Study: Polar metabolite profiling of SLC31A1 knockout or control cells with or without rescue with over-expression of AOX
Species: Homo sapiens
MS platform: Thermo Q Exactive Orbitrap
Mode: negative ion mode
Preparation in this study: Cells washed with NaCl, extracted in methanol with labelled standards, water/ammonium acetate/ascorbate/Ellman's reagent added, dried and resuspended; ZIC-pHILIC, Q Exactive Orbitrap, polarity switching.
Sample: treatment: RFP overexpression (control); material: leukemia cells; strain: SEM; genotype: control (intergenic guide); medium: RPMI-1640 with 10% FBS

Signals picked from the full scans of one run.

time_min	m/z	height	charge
8.39	141.019	2.6e5	-
8.39	593.101	2.3e5	1
8.39	233.067	2.1e5	-
8.39	164.989	1.6e5	-
8.39	191.039	1.5e5	-
8.39	185.010	1.5e5	-
8.39	311.053	1.4e5	-
8.39	239.004	1.2e5	-
8.39	129.056	1.1e5	-
8.39	276.073	9.0e4	-
8.39	100.988	8.6e4	-
8.39	136.994	7.6e4	-
8.41	325.042	1.6e5	-
8.41	371.021	1.4e5	-
8.41	269.031	9.9e4	-
8.41	301.057	9.4e4	-
8.43	297.048	7.1e4	-
8.44	135.036	4.8e5	-
8.44	200.998	2.6e5	-
8.44	255.992	2.1e5	-
8.44	211.002	1.7e5	-
8.44	221.067	1.5e5	-
8.44	88.012	1.5e5	-
8.44	236.050	1.0e5	-
8.44	393.094	8.7e4	-
8.44	366.970	7.8e4	-
8.44	461.117	7.7e4	-
8.44	274.001	7.1e4	-
8.46	118.051	1.0e6	-
8.46	168.013	7.5e5	-
8.46	164.984	4.9e5	-
8.46	196.055	2.6e5	-
8.46	215.056	2.5e5	-
8.46	74.025	2.2e5	-
8.46	463.110	1.7e5	1
8.46	345.067	1.7e5	-
8.46	497.097	1.1e5	-
8.46	332.036	1.1e5	-
8.46	162.013	9.9e4	-
8.46	402.015	9.3e4	-
8.46	381.068	8.6e4	-
8.46	335.020	7.8e4	-
8.46	535.112	7.8e4	-
8.46	359.024	7.6e4	-
8.49	203.020	1.5e6	-
8.49	336.064	1.2e6	-
8.49	369.086	3.7e5	-
8.49	123.062	3.3e5	-
8.49	373.045	2.3e5	-
8.49	343.034	2.3e5	-
8.49	317.051	1.7e5	-
8.49	231.062	1.6e5	-
8.49	368.090	1.5e5	-
8.49	469.083	1.2e5	-
8.49	211.025	1.2e5	-
8.49	451.022	1.1e5	-
8.49	411.100	1.1e5	-
8.49	382.068	9.0e4	-
8.49	238.979	8.8e4	-
8.49	565.124	8.6e4	-
8.49	290.088	8.6e4	-
8.49	355.034	8.3e4	-
8.49	601.127	7.9e4	-
8.49	489.089	7.1e4	-
8.51	291.072	8.2e5	-
8.51	213.982	5.0e5	-
8.51	357.068	4.9e5	-
8.51	331.088	3.5e5	-
8.51	353.054	3.1e5	-
8.51	329.073	3.0e5	-
8.51	223.000	2.2e5	-
8.51	207.051	2.0e5	-
8.51	149.046	1.5e5	-
8.51	293.069	1.3e5	-
8.51	156.001	9.3e4	-
8.51	441.090	9.1e4	-
8.51	224.997	8.7e4	-
8.51	233.155	8.4e4	-
8.51	421.012	8.1e4	-
8.54	71.014	1.3e6	-
8.54	145.009	1.2e6	-
8.54	154.062	6.7e5	-
8.54	353.071	6.2e5	1
8.54	121.030	5.6e5	-
8.54	152.989	4.6e5	-
8.54	383.065	4.0e5	1
8.54	212.003	2.5e5	-
8.54	187.022	2.4e5	-
8.54	137.025	2.4e5	-
8.54	193.036	2.4e5	-
8.54	142.015	1.9e5	-
8.54	269.014	1.9e5	-
8.54	100.040	1.7e5	-
8.54	319.031	1.7e5	-
8.54	161.036	1.7e5	-
8.54	379.051	1.6e5	-
8.54	114.020	1.5e5	-
8.54	157.051	1.2e5	-
8.54	230.986	8.7e4	-
8.54	454.092	8.5e4	-
8.54	244.023	8.4e4	-
8.54	131.024	7.3e4	-
8.56	401.057	1.2e5	-
8.56	163.074	7.1e5	-
8.56	164.985	5.1e5	-
8.56	333.047	3.5e5	-
8.56	228.010	2.3e5	-
8.56	153.031	1.9e5	-
8.56	98.025	1.7e5	-
8.56	147.021	1.5e5	-
8.56	375.058	1.4e5	-
8.56	158.994	1.4e5	-
8.56	162.041	1.3e5	-
8.56	440.152	1.3e5	-
8.56	303.466	1.2e5	-
8.56	395.046	1.1e5	-
8.56	383.986	1.1e5	-
8.56	229.997	9.5e4	-
8.56	519.103	8.5e4	-
8.56	347.026	8.0e4	-
8.56	354.058	7.3e4	-
8.59	106.996	5.0e5	-
8.59	91.022	4.2e5	-
8.59	165.051	3.4e5	-
8.59	191.037	1.6e5	-
8.59	111.020	1.5e5	-
8.59	161.046	1.5e5	-
8.59	143.072	9.7e4	-
8.59	227.202	9.6e4	-
8.59	138.986	8.3e4	-
8.59	521.116	8.3e4	-
8.59	457.084	8.0e4	-
8.59	267.061	7.7e4	-
8.61	402.119	9.2e4	-
8.61	119.035	1.7e6	-
8.61	439.149	5.9e5	-
8.61	292.073	5.4e5	-
8.61	76.970	4.0e5	-
8.61	223.046	3.9e5	-
8.61	664.120	3.9e5	1
8.61	422.144	3.0e5	1
8.61	419.064	3.0e5	-
8.61	381.085	2.3e5	-
8.61	221.031	2.2e5	-
8.61	166.015	2.2e5	-
8.61	116.983	2.0e5	-
8.61	438.095	1.7e5	-
8.61	448.123	1.6e5	-
8.61	369.003	1.5e5	-
8.61	248.050	1.5e5	-
8.61	237.125	1.2e5	-
8.61	371.048	1.2e5	-
8.61	351.075	1.2e5	-
8.61	451.091	1.1e5	-
8.61	145.001	1.1e5	-
8.61	336.047	1.0e5	-
8.61	251.041	1.0e5	-
8.61	320.063	9.9e4	-
8.61	523.099	8.9e4	-
8.61	152.996	8.6e4	-
8.61	345.028	8.2e4	-
8.61	371.064	8.2e4	-
8.61	299.102	7.5e4	-
8.61	139.004	7.4e4	-
8.64	171.007	9.0e5	-
8.64	88.040	8.7e5	-
8.64	242.080	7.9e5	1
8.64	461.075	7.3e5	1
8.64	145.062	3.9e5	-
8.64	165.020	3.8e5	-
8.64	294.070	1.7e5	-
8.64	205.036	1.6e5	-
8.64	126.020	1.5e5	-
8.64	217.030	1.5e5	-
8.64	289.057	1.2e5	-
8.64	379.070	1.2e5	-
8.64	146.025	1.1e5	-
8.64	407.064	1.1e5	-
8.64	159.067	1.1e5	-
8.64	380.091	1.1e5	-
8.64	167.035	1.1e5	-
8.64	380.065	9.2e4	-
8.64	263.002	9.0e4	-
8.64	109.041	8.9e4	-
8.64	469.102	7.2e4	-
8.66	364.058	5.9e5	-
8.66	439.091	4.0e5	1
8.66	353.993	6.4e5	1
8.66	318.097	5.3e5	1
8.66	266.060	4.4e5	-
8.66	363.038	3.8e5	-
8.66	256.096	3.8e5	-
8.66	127.999	3.4e5	-
8.66	246.034	3.0e5	1
8.66	153.019	2.7e5	-
8.66	197.022	2.4e5	-
8.66	460.079	2.0e5	-
8.66	318.052	1.7e5	-
8.66	127.040	1.6e5	-
8.66	199.991	1.5e5	-
